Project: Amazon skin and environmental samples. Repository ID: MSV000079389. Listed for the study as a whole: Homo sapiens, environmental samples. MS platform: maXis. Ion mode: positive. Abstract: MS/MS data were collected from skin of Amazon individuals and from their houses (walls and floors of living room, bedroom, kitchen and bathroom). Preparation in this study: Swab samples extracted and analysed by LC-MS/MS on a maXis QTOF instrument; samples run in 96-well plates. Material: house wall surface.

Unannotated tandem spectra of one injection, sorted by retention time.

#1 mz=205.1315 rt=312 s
mass,height
93.0723,0.118
105.0699,0.118
118.0753,0.086
122.0462,0.118
122.0703,0.157
124.0928,0.169
130.0829,0.127
144.0645,0.090
145.0612,0.090
149.0240,0.459
150.0218,0.204
150.1037,0.133
151.0796,0.100
155.0170,0.108
165.0566,0.088
167.0150,0.108
167.0844,0.135
168.0803,0.122
172.0899,0.124
178.1236,0.122
179.1256,0.127
185.2127,0.147
187.1005,0.139
194.0879,0.098
196.1316,0.120
199.1360,0.080
202.1086,0.127
205.1295,1.000

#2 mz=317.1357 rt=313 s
mass,height
95.0882,0.071
109.1013,0.083
111.0794,0.059
113.1337,0.056
121.0665,0.067
123.1160,0.069
127.1118,0.085
137.1301,0.097
143.1061,0.063
149.1749,0.060
155.0765,0.056
155.1076,0.165
173.1148,0.069
179.0690,0.059
181.1581,0.055
183.1350,0.054
187.1143,0.062
189.0938,0.065
213.1110,0.055
218.1143,0.089
251.1978,0.078
263.1959,0.054
266.1518,0.054
279.1952,0.099
281.2137,0.060
302.2207,0.054
315.1997,0.060
317.1372,1.000

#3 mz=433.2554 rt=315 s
mass,height
95.0912,0.063
133.0643,0.586
134.0688,0.082
149.0643,0.077
157.0938,0.061
171.0991,0.080
184.0756,0.061
195.1354,0.082
203.1282,0.070
217.1539,0.063
223.8295,0.062
227.1208,0.120
243.1018,0.064
245.1371,0.121
246.1989,0.064
255.1882,0.067
261.1068,0.061
294.2286,0.063
297.1310,0.152
298.1343,0.071
400.2531,0.077
413.2513,0.125
415.2168,0.065
415.2421,0.084
417.2533,0.138
431.2587,0.346
431.3170,0.070
433.2561,1.000

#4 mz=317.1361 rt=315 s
mass,height
83.0852,0.141
95.0848,0.172
97.1033,0.120
99.0822,0.215
109.1021,0.125
121.1006,0.234
139.0755,0.180
139.1043,0.120
155.1072,0.356
158.1141,0.121
170.1642,0.127
173.1183,0.268
175.1166,0.130
201.1089,0.169
217.1143,0.166
229.0677,0.127
235.2000,0.171
263.0797,0.120
277.1855,0.121
279.1992,0.368
281.1664,0.158
282.2442,0.197
284.1478,0.141
295.1467,0.123
298.2100,0.160
298.2683,0.188
315.2094,0.120
317.1375,1.000

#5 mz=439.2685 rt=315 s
mass,height
95.0829,0.253
123.0793,0.210
125.0930,0.266
133.0828,0.279
133.0967,0.242
135.1192,0.225
137.0981,0.190
141.1021,0.212
143.1094,0.236
147.1152,0.216
149.1293,0.268
171.1001,0.271
175.1061,0.182
195.0697,0.227
218.1701,0.190
220.1419,0.247
221.1548,0.229
227.1283,0.476
251.1709,0.390
277.1389,0.182
281.1365,0.240
309.1723,0.199
325.2744,0.210
405.2740,0.307
419.3205,0.234
423.2609,0.229
437.2524,0.379
439.2690,1.000

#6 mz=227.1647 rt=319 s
mass,height
79.0563,0.419
83.0816,0.322
93.0724,0.345
95.0858,0.385
99.0812,0.374
100.9920,0.316
109.0605,0.362
109.0989,0.581
117.0214,0.368
121.1062,0.466
123.0741,0.345
125.1006,0.396
127.0745,0.569
127.1142,0.414
127.9807,0.339
133.1032,0.351
149.0924,0.305
150.9942,0.408
151.1143,0.609
167.1420,0.305
169.1208,0.339
171.0134,0.333
182.1227,0.305
191.1387,0.626
191.1772,0.523
205.0882,0.310
209.1551,0.805
227.1673,1.000

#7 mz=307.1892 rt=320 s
mass,height
90.0649,0.228
93.0801,0.221
96.0456,0.278
135.1180,0.235
137.1342,0.242
151.0775,0.242
161.0972,0.224
165.0899,0.263
173.1311,0.263
180.1083,0.231
183.0765,0.249
185.1292,0.281
193.1261,0.434
197.1384,0.238
203.0663,0.238
207.0828,0.285
209.1280,0.288
209.1577,0.256
231.1669,0.352
244.1075,0.253
245.1912,0.246
249.1495,0.228
267.1228,0.235
281.2235,0.238
289.1865,0.495
290.1888,0.224
291.1971,1.000
307.1898,0.538

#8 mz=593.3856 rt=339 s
mass,height
121.1071,0.101
137.0604,0.134
149.0971,0.131
161.0978,0.113
165.1267,0.094
171.1002,0.097
189.1142,0.121
191.1016,0.107
209.1566,0.108
227.1240,0.221
247.0592,0.127
293.2222,0.093
323.1866,0.121
333.1569,0.112
335.2226,0.123
337.2741,0.097
402.2556,0.148
411.3198,0.115
554.3355,0.100
555.3447,0.100
556.3204,0.107
572.3458,0.121
574.3342,0.112
575.2764,0.093
575.3594,0.105
591.3089,0.235
591.3544,0.196
593.3870,1.000

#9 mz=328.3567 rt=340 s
mass,height
83.0852,0.053
95.0884,0.051
107.0868,0.101
110.0697,0.053
119.0846,0.053
123.1169,0.113
129.0738,0.057
133.0987,0.058
137.0977,0.067
153.1309,0.054
155.0692,0.079
155.1020,0.090
173.1165,0.153
174.9930,0.052
179.1063,0.057
209.1319,0.053
212.1689,0.066
213.1536,0.072
237.2195,0.069
251.2498,0.056
269.1858,0.066
277.2122,0.077
295.2274,0.063
310.2447,0.071
311.2230,0.135
311.2513,0.095
312.2576,0.053
328.3581,1.000

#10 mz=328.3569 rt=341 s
mass,height
81.0699,0.050
95.0845,0.099
107.0876,0.100
109.1011,0.100
121.1017,0.107
123.0796,0.066
123.1192,0.085
124.1107,0.047
127.1096,0.104
137.0954,0.057
173.1138,0.090
176.1152,0.051
240.1940,0.054
241.1562,0.048
245.0711,0.059
257.1037,0.048
265.2090,0.049
277.2167,0.052
284.2150,0.052
285.2773,0.055
291.1914,0.060
293.2024,0.049
295.1933,0.048
309.2067,0.070
309.2371,0.076
311.2172,0.058
312.2351,0.048
328.3574,1.000

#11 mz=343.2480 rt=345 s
mass,height
93.0685,0.140
95.0888,0.191
99.0813,0.180
109.0993,0.166
110.1052,0.167
125.0990,0.166
127.1129,0.146
133.1033,0.177
135.0799,0.198
135.1172,0.177
147.1182,0.140
149.0969,0.118
155.1079,0.164
163.1126,0.272
171.0992,0.153
194.1075,0.150
215.1268,0.204
249.1869,0.139
267.1911,0.131
296.6959,0.129
307.2548,0.151
323.2582,0.148
325.2029,0.338
325.2328,0.221
326.2046,0.121
327.2533,0.142
341.2713,0.145
343.2448,1.000

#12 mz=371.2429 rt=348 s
mass,height
93.0753,0.192
97.0632,0.168
97.1000,0.234
105.0700,0.177
109.1012,0.184
116.0642,0.173
127.1141,0.218
137.1376,0.166
151.1170,0.154
153.0950,0.168
171.1153,0.182
183.1355,0.225
185.0858,0.156
189.1105,0.250
193.1576,0.163
200.1334,0.192
211.1740,0.168
228.1300,0.199
237.1483,0.196
289.1934,0.156
292.1251,0.158
351.2468,0.246
352.2869,0.265
352.3348,0.168
353.2649,0.187
355.2616,0.180
369.2182,0.229
371.2396,1.000

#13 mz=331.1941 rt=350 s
mass,height
91.0554,0.406
95.0835,0.621
98.1080,0.384
99.0476,0.333
111.0827,0.324
111.1171,0.297
121.1049,0.297
132.0678,0.311
151.0979,0.584
165.1271,0.479
189.1075,0.292
217.1495,0.388
218.2065,0.347
235.2051,0.534
237.2272,0.361
242.1482,0.301
257.1196,0.329
266.1973,0.333
275.1588,0.306
293.2469,0.329
295.2253,0.475
296.2236,0.311
313.1858,0.521
313.2475,0.434
314.1876,0.932
324.1676,0.306
329.3633,1.000
331.1931,0.740

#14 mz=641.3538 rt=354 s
mass,height
125.0956,0.107
135.1131,0.104
163.1119,0.270
171.1040,0.184
179.1435,0.087
181.1229,0.095
189.1138,0.089
203.1094,0.109
205.1273,0.085
209.1158,0.350
227.1289,1.000
228.1306,0.122
245.1357,0.116
253.1661,0.089
277.1995,0.085
283.1554,0.119
397.2200,0.509
398.2221,0.214
415.2323,0.259
416.2355,0.158
425.3425,0.086
453.2501,0.567
454.2526,0.120
605.3942,0.095
621.4122,0.089
623.3394,0.732
625.3770,0.135
639.3726,0.116

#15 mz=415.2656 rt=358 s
mass,height
97.1027,0.033
109.1016,0.031
113.0998,0.032
114.0957,0.035
115.0743,0.036
121.0970,0.036
135.1144,0.031
137.1300,0.033
145.1043,0.039
147.1186,0.029
149.1019,0.033
158.0914,0.030
173.1019,0.034
185.0179,0.029
185.0794,0.041
189.0991,0.031
191.1082,0.030
191.1412,0.033
204.1154,0.029
307.2037,0.030
310.1585,0.038
327.2311,0.038
395.3224,0.036
398.3522,0.030
413.2453,0.035
413.2624,0.052
413.3259,0.034
415.2664,1.000

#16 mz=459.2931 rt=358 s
mass,height
123.1184,0.061
125.0592,0.074
135.1167,0.069
143.0854,0.064
157.1031,0.066
163.1454,0.084
171.1001,0.133
172.0468,0.062
187.1102,0.087
191.1047,0.076
199.1483,0.074
213.1311,0.086
225.1283,0.073
288.2438,0.061
349.2419,0.059
407.3342,0.062
418.2054,0.063
421.3069,0.069
425.3350,0.119
441.2934,0.085
441.3192,0.103
442.3559,0.068
443.3563,0.078
444.3463,0.059
457.2905,0.094
457.3083,0.060
457.3271,0.094
459.2917,1.000

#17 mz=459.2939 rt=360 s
mass,height
109.0998,0.100
111.1149,0.083
113.0575,0.111
123.1167,0.115
137.1370,0.101
147.0819,0.083
149.1346,0.110
151.1138,0.101
155.1466,0.088
167.1168,0.088
170.1122,0.085
189.1180,0.097
195.1320,0.109
197.1296,0.090
203.1480,0.098
211.1708,0.090
219.1391,0.106
227.1848,0.123
235.1368,0.083
299.2642,0.135
407.3369,0.111
423.3047,0.114
425.3387,0.092
439.2863,0.134
443.2819,0.090
443.3493,0.128
457.3100,0.103
459.2919,1.000

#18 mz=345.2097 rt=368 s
mass,height
95.0879,0.668
97.0985,0.535
111.0794,0.732
111.1208,0.406
121.1016,0.455
125.1315,0.380
138.0583,0.369
149.1319,0.487
155.1449,0.396
158.1548,0.385
171.0155,0.647
172.0966,0.374
176.1284,0.348
183.1059,0.358
197.0991,0.374
229.1550,0.374
242.2540,0.374
248.2369,0.455
264.2774,0.369
270.2476,0.374
307.2563,0.497
326.2094,0.460
327.1975,1.000
327.2513,0.401
328.2047,0.839
332.1551,0.348
343.2531,0.417
345.2068,0.973

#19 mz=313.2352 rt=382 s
mass,height
83.0863,0.083
93.0686,0.087
97.1040,0.100
113.1000,0.101
121.1022,0.104
125.0952,0.091
127.0729,0.082
133.0997,0.115
137.1302,0.089
148.1231,0.091
149.0958,0.086
183.1329,0.084
192.0937,0.097
205.1904,0.093
223.1758,0.083
231.2121,0.090
249.2164,0.162
257.2218,0.084
260.1442,0.127
275.1933,0.120
277.2152,0.271
279.2336,0.100
295.1774,0.086
295.2249,0.139
296.2302,0.082
297.1825,0.086
297.2490,0.156
313.2344,1.000

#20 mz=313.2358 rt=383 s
mass,height
95.0855,0.138
100.0870,0.138
113.0981,0.130
114.0916,0.132
123.1138,0.124
125.0959,0.221
127.1130,0.124
133.1001,0.231
135.1169,0.249
139.1124,0.154
149.1312,0.221
151.0040,0.140
151.1555,0.138
153.1294,0.126
159.1281,0.168
165.1254,0.176
185.1222,0.144
195.1391,0.124
209.1164,0.130
211.1682,0.205
231.2095,0.250
235.2011,0.142
237.2421,0.140
249.2177,0.124
277.2202,0.189
295.2262,0.369
297.2370,0.146
313.2348,1.000

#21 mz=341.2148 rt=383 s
mass,height
85.1052,0.241
91.0534,0.436
93.0715,0.262
95.0861,0.376
105.0692,0.486
113.0978,0.270
121.1016,0.291
122.1056,0.234
149.0293,0.273
153.0950,0.273
159.0128,0.408
163.0754,0.351
164.0635,0.255
173.1299,0.241
189.1670,0.248
245.2258,0.262
281.2499,0.443
288.1699,0.266
299.1606,0.323
300.1472,0.241
307.2644,0.316
321.2035,0.245
321.2806,0.372
322.2823,0.273
323.2545,0.550
325.2692,0.238
339.2894,0.365
341.2155,1.000

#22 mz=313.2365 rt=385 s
mass,height
94.0723,0.220
97.0691,0.215
109.1032,0.425
119.0842,0.165
123.1158,0.160
125.0970,0.282
127.1123,0.182
135.1181,0.167
149.0549,0.220
149.1142,0.170
155.1073,0.455
165.0887,0.167
185.1831,0.185
189.0828,0.203
191.1124,0.177
197.1572,0.317
209.0961,0.185
214.1687,0.182
219.2049,0.172
251.2402,0.258
253.2254,0.177
277.2173,0.300
295.2267,0.335
296.2278,0.337
297.2396,0.203
311.1890,0.182
311.2183,0.185
313.2346,1.000

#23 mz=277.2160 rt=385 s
mass,height
79.0545,0.133
91.0580,0.146
93.0666,0.234
95.0505,0.208
97.0671,0.150
109.1040,0.191
121.0987,0.212
127.1163,0.129
136.0613,0.144
147.0844,0.137
149.0212,0.290
149.1374,0.195
153.1343,0.187
159.1155,0.242
161.1364,0.159
167.1436,0.170
169.1210,0.133
171.1147,0.146
185.1384,0.174
189.1621,0.135
205.0858,0.217
221.1167,0.281
235.1672,0.272
241.2178,0.146
242.2004,0.133
251.1205,0.140
275.2015,0.150
277.2175,1.000

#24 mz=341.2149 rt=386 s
mass,height
85.1032,0.172
91.0537,0.455
105.0335,0.147
113.0957,0.210
123.0785,0.116
131.0621,0.124
137.1347,0.124
155.0765,0.119
161.1267,0.122
163.0763,0.669
169.1026,0.121
187.1306,0.185
217.1903,0.132
237.2390,0.134
238.2567,0.114
279.2696,0.150
280.2589,0.160
298.1700,0.116
298.2783,0.342
305.2427,0.126
307.2674,0.238
321.2450,0.278
322.2456,0.270
322.3011,0.119
323.2582,0.319
324.2572,0.149
325.2715,0.198
341.2133,1.000

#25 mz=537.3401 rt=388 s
mass,height
125.0980,0.145
135.0798,0.100
209.1133,0.078
209.1494,0.083
227.1269,0.102
245.1389,0.159
247.1668,0.086
268.1273,0.064
273.1803,0.068
275.2025,0.133
277.1746,0.088
291.1972,0.107
347.2130,0.064
349.2362,0.071
350.2448,0.064
367.2531,0.107
384.2190,0.072
405.2094,0.077
501.3515,0.068
503.8017,0.062
519.3293,0.147
521.3320,0.092
522.3160,0.061
522.3448,0.061
533.3058,0.067
534.3695,0.068
535.3298,0.092
537.3391,1.000

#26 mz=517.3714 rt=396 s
mass,height
97.0648,0.133
125.0977,0.231
135.0806,0.133
153.0975,0.128
161.0701,0.159
165.0890,0.179
171.1016,0.241
181.1582,0.119
189.1130,0.123
189.1637,0.131
199.1009,0.133
227.1270,1.000
228.1331,0.278
237.2198,0.127
245.1387,0.821
305.1969,0.117
311.2572,0.716
312.2608,0.140
329.2655,0.224
479.3479,0.211
479.3805,0.117
481.2845,0.150
481.3507,0.879
482.3555,0.344
499.3662,0.170
515.3476,0.267
515.3641,0.222
517.3698,0.202

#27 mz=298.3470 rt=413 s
mass,height
81.0755,0.040
83.0853,0.057
95.0852,0.087
97.0691,0.048
97.0990,0.076
105.0707,0.058
109.1016,0.043
111.0838,0.087
113.0930,0.053
133.1013,0.039
147.1174,0.044
149.1313,0.082
161.1331,0.038
179.1403,0.049
181.1582,0.040
199.1166,0.038
222.1879,0.045
233.2288,0.043
234.2347,0.044
243.2074,0.052
245.2276,0.046
253.2611,0.047
261.2187,0.052
263.2349,0.082
279.2306,0.061
280.2364,0.112
281.2469,0.093
298.3478,1.000

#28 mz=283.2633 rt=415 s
mass,height
85.1062,0.503
95.0487,0.384
95.0871,0.604
97.0633,0.415
109.1023,0.440
110.1032,0.535
111.0816,0.566
113.0986,0.434
115.0766,0.377
137.1326,0.799
137.1488,0.390
139.1127,0.478
149.1327,0.365
163.1482,0.686
167.1420,0.403
171.1373,0.623
177.1642,0.465
185.1508,0.371
205.1936,0.673
225.1870,0.377
225.2236,0.371
231.2152,0.377
247.2452,0.610
265.2169,0.478
265.2534,0.710
266.2614,0.836
267.2310,1.000
283.2665,0.598

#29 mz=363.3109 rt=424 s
mass,height
89.0648,0.435
95.0486,0.271
98.9763,0.276
105.0709,0.250
110.0614,0.237
141.0502,0.289
157.0709,0.228
170.1099,0.271
170.1488,0.263
177.0027,0.246
177.1127,0.401
182.1522,0.228
195.1218,0.491
230.1673,0.233
235.0823,0.259
249.1493,0.250
292.2067,0.302
308.2982,1.000
309.2976,0.470
310.1695,0.302
319.2221,0.246
321.1715,0.259
326.3131,0.405
329.7068,0.323
342.7085,0.263
344.2736,0.599
345.2932,0.237
347.2618,0.487

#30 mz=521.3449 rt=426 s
mass,height
95.0874,0.019
109.1000,0.027
111.0460,0.031
137.1372,0.021
141.0574,0.019
149.0998,0.019
159.1182,0.018
171.0993,0.026
173.1407,0.022
227.1310,0.030
231.1396,0.023
242.2495,0.028
243.1052,0.021
243.2158,0.019
251.2090,0.020
280.2606,0.024
323.1020,0.019
347.1207,0.020
377.1601,0.020
381.1888,0.024
384.7379,0.020
421.2219,0.031
476.8249,0.020
501.3486,0.028
505.3243,0.026
519.3295,0.043
519.4175,0.021
521.3444,1.000

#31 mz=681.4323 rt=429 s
mass,height
125.0932,0.045
167.1062,0.062
184.0760,0.118
189.1185,0.062
207.1374,0.052
209.1159,0.055
213.1154,0.055
213.1895,0.043
277.1740,0.045
291.1967,0.050
317.1689,0.043
351.2515,0.063
368.2407,0.050
455.3464,0.050
493.3278,0.088
494.3628,0.061
495.3221,0.071
503.3059,0.052
625.4440,0.055
643.4226,0.046
661.4587,0.045
663.4166,0.053
664.4006,0.049
665.4573,0.049
667.3932,0.045
678.4767,0.134
679.4190,0.249
681.4288,1.000

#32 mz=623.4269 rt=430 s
mass,height
95.0881,0.131
107.0905,0.119
121.1000,0.122
157.1082,0.111
163.1480,0.115
171.1157,0.148
201.1275,0.158
203.1142,0.181
227.1269,0.154
263.2344,0.134
267.1609,0.158
302.1930,0.125
319.2090,0.141
319.2313,0.151
333.2391,0.131
417.3021,0.172
435.3261,0.136
445.3602,0.167
537.2775,0.134
539.3410,0.151
603.4116,0.159
605.4164,0.253
607.4445,0.206
609.4573,0.129
620.3785,0.116
620.4340,0.168
621.4040,0.356
623.4266,1.000

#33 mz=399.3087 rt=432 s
mass,height
94.0280,0.068
95.0882,0.054
97.1024,0.055
99.0812,0.059
99.1148,0.054
100.0731,0.051
105.0686,0.092
107.0868,0.057
111.1180,0.068
113.0979,0.057
114.0958,0.055
135.1130,0.067
159.1181,0.056
165.1399,0.051
187.1171,0.065
199.1446,0.052
200.1531,0.057
266.2525,0.051
271.1528,0.076
305.2802,0.059
310.3235,0.054
351.2887,0.051
379.7626,0.053
380.3298,0.052
383.3079,0.055
397.3327,0.080
397.3763,0.082
399.3077,1.000

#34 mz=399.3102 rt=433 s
mass,height
83.0509,0.044
95.0862,0.066
97.0637,0.038
97.1037,0.038
98.9804,0.037
111.1109,0.037
120.0909,0.039
125.0960,0.037
137.0627,0.038
137.1014,0.038
149.1338,0.041
163.1762,0.036
172.1176,0.038
195.1219,0.036
197.1188,0.044
200.0773,0.046
227.1673,0.037
233.1539,0.037
258.2367,0.044
275.2381,0.037
331.2212,0.038
353.3375,0.039
365.3397,0.038
379.3594,0.042
381.3389,0.042
397.2868,0.115
397.3159,0.089
399.3073,1.000

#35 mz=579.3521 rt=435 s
mass,height
133.1021,0.035
157.1023,0.038
183.1018,0.023
201.1236,0.025
228.2141,0.030
249.1524,0.024
285.2448,0.023
307.2320,0.023
323.2611,0.027
331.1391,0.026
357.2682,0.028
379.3384,0.057
380.3407,0.049
391.2914,0.026
397.3459,1.000
398.3492,0.418
399.3509,0.062
415.3578,0.116
416.3605,0.062
453.3028,0.024
458.2897,0.023
506.3308,0.023
559.3899,0.032
562.4563,0.036
576.4224,0.029
577.3235,0.037
577.4074,0.058
579.3504,0.363

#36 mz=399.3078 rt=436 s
mass,height
93.0704,0.057
105.0700,0.080
107.0457,0.077
107.0847,0.066
121.0977,0.058
123.1165,0.065
147.1158,0.058
162.1416,0.069
163.1151,0.064
163.1507,0.064
173.0498,0.066
184.0703,0.062
197.1480,0.061
201.0964,0.067
216.1838,0.060
217.1934,0.117
252.1582,0.067
256.2214,0.086
272.1759,0.096
309.1318,0.063
315.3163,0.088
329.2052,0.063
353.3493,0.062
354.2833,0.063
383.3531,0.081
384.3166,0.064
397.3401,0.089
399.3080,1.000

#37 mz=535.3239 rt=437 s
mass,height
83.0834,0.041
84.0903,0.045
89.0601,0.046
139.0692,0.042
147.0796,0.043
149.0234,0.053
155.1112,0.043
175.1377,0.042
193.0555,0.060
193.1199,0.043
199.1530,0.043
211.1277,0.040
260.2305,0.042
289.1611,0.040
295.2184,0.047
323.1124,0.053
323.2545,0.058
349.1048,0.041
373.3395,0.041
415.1826,0.050
449.2180,0.060
457.3310,0.048
500.3940,0.043
514.3560,0.042
532.3854,0.109
533.3493,0.150
533.3796,0.079
535.3266,1.000

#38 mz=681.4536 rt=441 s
mass,height
121.1023,0.428
137.1323,0.300
149.1004,0.352
189.1100,0.436
227.1254,0.700
247.2041,0.396
282.2741,0.284
287.1682,0.320
371.2401,0.380
397.2162,0.336
398.2320,0.364
413.2188,0.312
415.2307,0.476
435.3152,0.384
471.3062,0.292
493.3570,0.428
495.3526,0.404
521.3339,0.632
535.3182,0.288
627.4399,0.308
663.4447,0.352
665.4370,0.516
667.4485,0.400
677.8441,0.292
678.3911,0.384
678.4684,0.408
679.4245,1.000
681.4449,0.948

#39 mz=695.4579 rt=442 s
mass,height
125.0962,0.223
139.1136,0.179
151.1114,0.234
184.0745,0.181
185.1596,0.171
195.1175,0.253
227.1282,1.000
228.1283,0.288
297.2246,0.183
311.2404,0.242
345.2373,0.175
393.2552,0.181
436.3236,0.257
489.3660,0.204
507.3754,0.688
508.3655,0.444
551.3582,0.267
552.3973,0.192
657.4399,0.211
660.4474,0.183
676.4408,0.219
677.4596,0.450
678.4033,0.189
678.4559,0.282
691.4360,0.171
692.4420,0.227
693.4578,0.594
695.4556,0.941

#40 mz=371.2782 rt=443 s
mass,height
81.0673,0.476
93.0711,0.428
95.0841,0.947
97.0690,0.397
109.1034,0.810
111.1158,0.561
114.0912,0.360
116.1155,0.349
125.1336,0.778
133.1092,0.587
137.1344,0.873
139.1112,0.349
151.1431,0.349
161.1304,0.354
163.1495,0.386
211.1332,0.471
233.2247,0.847
245.0707,0.381
279.2693,0.349
287.2860,0.360
293.2467,0.593
293.2858,0.603
333.2794,0.407
349.3013,0.349
352.2909,0.455
353.2905,0.397
355.3216,0.825
369.2956,1.000

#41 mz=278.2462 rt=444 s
mass,height
95.0855,0.108
96.0104,0.098
109.0646,0.106
111.0857,0.126
123.1182,0.110
149.0243,0.651
150.0259,0.110
158.0316,0.096
159.9668,0.132
167.0301,0.114
183.1139,0.130
201.0371,0.094
205.0866,0.224
206.0886,0.086
221.2198,0.092
224.0913,0.102
225.1669,0.132
239.1290,0.112
245.2297,0.096
249.1115,0.102
254.1317,0.124
257.1641,0.130
260.1331,0.088
260.2433,0.096
261.2578,0.106
262.1647,0.098
263.2349,0.104
278.2477,1.000

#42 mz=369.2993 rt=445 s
mass,height
81.0716,0.281
95.0851,0.638
99.0435,0.285
106.0524,0.260
111.0836,0.276
114.0909,0.358
115.0939,0.374
125.0981,0.285
133.1001,0.272
135.1122,0.435
139.1465,0.240
149.1312,0.252
157.1257,0.305
160.1177,0.248
161.1330,0.240
164.2086,0.281
172.0104,0.244
179.1808,0.350
243.1390,0.256
293.2460,0.476
311.3047,0.293
327.2303,0.301
333.2805,0.342
351.2902,0.317
359.7070,0.289
367.2645,0.252
367.3255,0.268
369.2964,1.000

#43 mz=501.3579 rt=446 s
mass,height
89.0602,0.160
99.0782,0.160
109.0642,0.263
133.0910,0.164
137.0596,0.610
145.0997,0.275
153.0533,0.167
155.1014,0.167
173.0925,0.158
177.1139,0.318
180.1135,0.173
181.0851,0.444
186.1131,0.214
189.1103,0.162
199.1419,0.160
225.1264,0.221
247.1638,0.212
275.2709,0.277
313.2726,0.176
355.2839,0.225
383.3292,0.272
473.3705,0.185
481.3437,0.216
483.3864,0.232
485.3777,0.250
498.3484,0.173
499.3730,0.876
501.3554,1.000

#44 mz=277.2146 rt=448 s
mass,height
111.0480,0.171
111.0816,0.197
119.0886,0.203
149.0243,1.000
149.0512,0.038
152.0343,0.175
158.0967,0.209
163.1533,0.197
165.1297,0.121
187.1090,0.108
187.1498,0.152
190.0410,0.162
201.1049,0.168
205.0817,0.473
208.1028,0.146
214.1398,0.143
220.2158,0.051
237.1228,0.111
241.1470,0.181
243.2105,0.127
244.1353,0.121
277.2160,0.549

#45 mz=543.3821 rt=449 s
mass,height
117.0905,0.327
121.1026,0.226
137.0604,0.468
157.1114,0.300
186.1210,0.786
191.1772,0.312
193.1591,0.214
215.1504,0.239
216.1518,0.345
227.1295,0.572
237.0922,0.232
245.1570,0.306
267.1549,0.254
273.1879,0.352
277.2271,0.260
327.3000,0.229
389.2558,0.263
399.2770,0.309
401.2856,0.260
447.2920,0.578
469.3357,0.235
485.3712,0.223
501.3554,0.352
502.3586,0.263
507.3648,0.345
525.3814,0.547
526.4258,0.272
541.3686,1.000

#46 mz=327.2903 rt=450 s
mass,height
83.0526,0.493
83.0871,0.556
97.0652,0.437
97.1016,0.430
107.0889,0.380
111.1142,0.493
123.1151,0.387
125.1293,0.408
127.1118,0.387
135.1150,0.402
139.0903,0.451
161.1306,0.613
165.1245,0.535
181.1234,0.599
183.1759,0.387
221.2288,0.500
241.2110,0.415
246.2332,0.430
253.2104,0.423
263.2410,0.479
265.2543,0.415
281.2863,0.402
286.2832,0.415
291.2729,1.000
292.2772,0.402
298.3178,0.437
309.2783,0.535
325.1969,0.387

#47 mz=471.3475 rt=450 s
mass,height
95.0516,0.458
114.0937,0.350
125.0592,0.431
143.0707,0.415
185.0792,0.373
205.1252,0.331
205.1583,0.423
231.1727,0.412
243.2228,0.342
245.1831,0.435
253.1978,0.327
259.2072,0.388
297.2235,0.338
381.2762,0.358
393.3462,0.350
409.3180,0.338
412.3399,0.408
417.3049,0.481
435.3454,0.408
437.3347,0.746
451.3873,0.342
452.3266,0.377
453.3291,0.519
454.3441,0.785
455.3476,0.489
456.3523,0.396
468.3669,0.362
469.3313,1.000

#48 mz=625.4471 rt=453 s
mass,height
155.1453,0.112
159.0805,0.068
197.1288,0.062
211.1463,0.089
213.1629,0.066
215.1416,0.113
229.1601,0.120
241.1594,0.105
259.2039,0.064
265.1917,0.082
282.2767,0.072
283.2025,0.070
283.2666,0.075
311.2229,0.070
419.2858,0.065
419.3281,0.095
420.3317,0.106
437.3389,0.310
438.3407,0.089
451.3275,0.062
472.3091,0.069
581.4138,0.072
607.4367,0.234
608.4423,0.180
622.4106,0.078
622.8779,0.073
623.4294,0.108
625.4542,1.000

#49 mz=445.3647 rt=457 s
mass,height
89.0583,0.211
133.1002,0.243
141.8328,0.161
147.1193,0.149
173.1323,0.169
187.1132,0.221
197.1337,0.151
255.2344,0.179
268.1731,0.239
273.2563,0.187
288.1733,0.199
289.2881,0.199
339.2791,0.163
381.3158,0.354
382.3239,0.201
393.3547,0.215
409.3473,0.251
425.3400,0.312
426.3349,0.233
427.3222,0.366
427.3506,0.394
428.3275,0.258
428.3574,0.348
429.3309,0.163
429.3851,0.219
443.2820,0.213
443.3466,1.000
445.3703,0.829

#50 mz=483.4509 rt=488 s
mass,height
87.0587,0.036
91.0706,0.033
97.1178,0.091
107.1047,0.063
123.0998,0.045
125.1171,0.274
126.1199,0.072
133.1118,0.057
153.1559,0.039
166.1203,0.035
171.1302,0.126
177.1436,0.054
188.1402,0.060
189.1450,0.057
203.2259,0.034
227.1674,0.082
231.2527,0.035
239.2800,0.057
250.1316,0.033
325.3307,0.053
405.3717,0.035
409.4123,0.036
427.4350,0.053
441.4066,0.041
445.4398,0.051
481.3636,0.033
481.4373,0.167
483.4510,1.000

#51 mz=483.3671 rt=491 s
mass,height
89.0567,0.087
97.0997,0.148
109.1061,0.099
124.1194,0.104
125.0968,0.185
135.0775,0.141
143.0760,0.085
186.1582,0.088
189.1093,0.182
191.1825,0.086
195.1196,0.094
217.1933,0.085
227.1340,0.133
297.2301,0.086
307.2526,0.085
363.2219,0.087
395.3278,0.153
409.3411,0.088
425.1823,0.094
441.3363,0.114
445.3114,0.125
445.3642,0.164
463.4137,0.116
465.3380,0.092
466.3939,0.091
481.2429,0.165
481.3492,0.225
483.3656,1.000
